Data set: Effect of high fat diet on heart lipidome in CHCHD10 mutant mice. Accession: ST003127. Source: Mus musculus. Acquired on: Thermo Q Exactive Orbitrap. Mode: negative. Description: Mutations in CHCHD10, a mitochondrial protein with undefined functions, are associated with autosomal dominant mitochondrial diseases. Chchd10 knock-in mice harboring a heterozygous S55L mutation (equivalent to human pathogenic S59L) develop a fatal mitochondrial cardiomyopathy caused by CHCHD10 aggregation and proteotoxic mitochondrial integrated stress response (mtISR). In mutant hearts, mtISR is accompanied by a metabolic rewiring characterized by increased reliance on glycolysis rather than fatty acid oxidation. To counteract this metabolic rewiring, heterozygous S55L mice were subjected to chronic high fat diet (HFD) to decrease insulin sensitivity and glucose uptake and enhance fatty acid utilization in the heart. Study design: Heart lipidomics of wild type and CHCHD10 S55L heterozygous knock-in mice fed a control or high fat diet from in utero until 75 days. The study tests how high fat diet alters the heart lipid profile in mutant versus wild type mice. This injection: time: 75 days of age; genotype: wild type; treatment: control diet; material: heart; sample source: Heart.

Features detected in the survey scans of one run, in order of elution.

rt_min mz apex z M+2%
22.10 983.7350 1.1e5 1 -
22.12 1028.7701 2.3e5 1 26
22.12 797.3837 1.5e5 1 -
22.12 639.5742 7.6e4 - -
22.12 424.1781 7.4e4 1 -
22.12 248.9219 5.1e4 - -
22.14 634.8819 3.1e5 1 34
22.14 602.8920 1.6e5 1 -
22.14 632.8869 1.3e5 - -
22.14 601.8964 9.3e4 - -
22.14 271.0550 6.6e4 - -
22.14 846.6814 5.6e4 - -
22.14 852.6483 5.4e4 1 -
22.14 1391.9028 5.0e4 1 -
22.14 327.1803 4.6e4 - -
22.16 771.4799 2.0e5 1 73
22.16 633.8859 1.5e5 - -
22.16 809.4538 1.5e5 1 -
22.16 807.4575 1.2e5 1 -
22.16 1054.7856 1.1e5 1 -
22.16 410.1622 9.7e4 - -
22.16 600.8963 8.3e4 - -
22.16 810.6391 7.9e4 1 -
22.16 393.1722 7.6e4 - -
22.16 1193.7982 5.1e4 1 -
22.18 646.6122 2.6e5 1 -
22.18 1035.7647 2.3e5 1 33
22.18 791.5412 1.9e5 - -
22.18 814.6334 1.3e5 1 -
22.18 806.5978 1.2e5 1 -
22.18 958.7904 1.0e5 1 -
22.18 833.7004 9.7e4 1 -
22.18 972.8073 8.7e4 1 -
22.18 570.9018 5.9e4 1 -
22.18 688.6034 5.7e4 1 -
22.20 890.6867 2.3e5 1 18
22.20 784.6231 1.8e5 1 -
22.20 715.6194 1.4e5 1 -
22.20 781.4403 7.4e4 - -
22.20 745.6322 7.0e4 - -
22.20 907.6778 5.5e4 - -
22.20 783.4392 5.4e4 - -
22.20 1539.9314 5.4e4 1 -
22.20 1461.9453 4.5e4 1 -
22.22 916.7018 2.8e5 1 18
22.22 1515.9301 2.4e5 1 -
22.22 1367.9032 1.9e5 1 48
22.22 745.4633 9.1e4 - -
22.22 746.4688 7.8e4 - -
22.22 747.4629 6.6e4 - -
22.22 632.9381 5.3e4 - -
22.22 873.6424 4.6e4 - -
22.24 760.6086 2.8e5 1 19
22.24 780.5820 2.0e5 1 28
22.24 698.6310 1.6e5 1 -
22.24 765.5216 1.1e5 - -
22.24 758.6069 1.0e5 1 -
22.24 735.6274 6.2e4 - -
22.24 718.5753 5.9e4 - -
22.24 944.7755 5.9e4 1 -
22.24 914.7835 5.3e4 - -
22.24 718.6376 5.3e4 - -
22.24 1583.9222 4.8e4 1 -
22.24 728.6420 4.7e4 - -
22.24 755.4938 4.7e4 - -
22.26 734.5922 5.1e5 1 12
22.26 620.5966 5.1e5 1 15
22.26 946.7910 2.2e5 1 29
22.26 932.7755 2.2e5 1 23
22.26 960.8056 1.8e5 1 20
22.26 918.7601 9.9e4 1 -
22.26 771.9819 6.1e4 - -
22.26 1085.7797 4.8e4 1 -
22.26 298.1565 4.7e4 - -
22.26 870.7050 4.6e4 - -
22.28 887.7234 3.1e5 1 14
22.28 807.6836 1.2e5 1 -
22.28 1004.7709 1.2e5 1 -
22.28 786.6355 1.1e5 1 -
22.28 1417.9164 9.7e4 1 -
22.28 748.4028 7.0e4 - -
22.28 761.5267 6.6e4 - -
22.28 986.8227 5.8e4 1 -
22.28 650.6099 5.8e4 - -
22.28 886.7553 5.4e4 - -
22.30 997.7268 1.0e5 1 -
22.30 714.6077 1.0e5 - -
22.30 1023.7458 5.3e4 1 -
22.30 651.6105 5.0e4 - -
22.32 1393.9177 3.4e5 1 -
22.32 340.2033 1.3e5 1 -
22.32 1593.9792 9.0e4 1 -
22.32 904.7131 5.3e4 1 -
22.32 885.5505 4.9e4 - -
22.32 1481.9498 4.6e4 1 -
22.32 1591.9623 4.5e4 1 -
22.34 1569.9774 3.1e5 1 -
22.34 1441.9144 1.1e5 1 -
22.34 377.2730 7.4e4 1 -
22.34 1415.9007 4.9e4 1 -
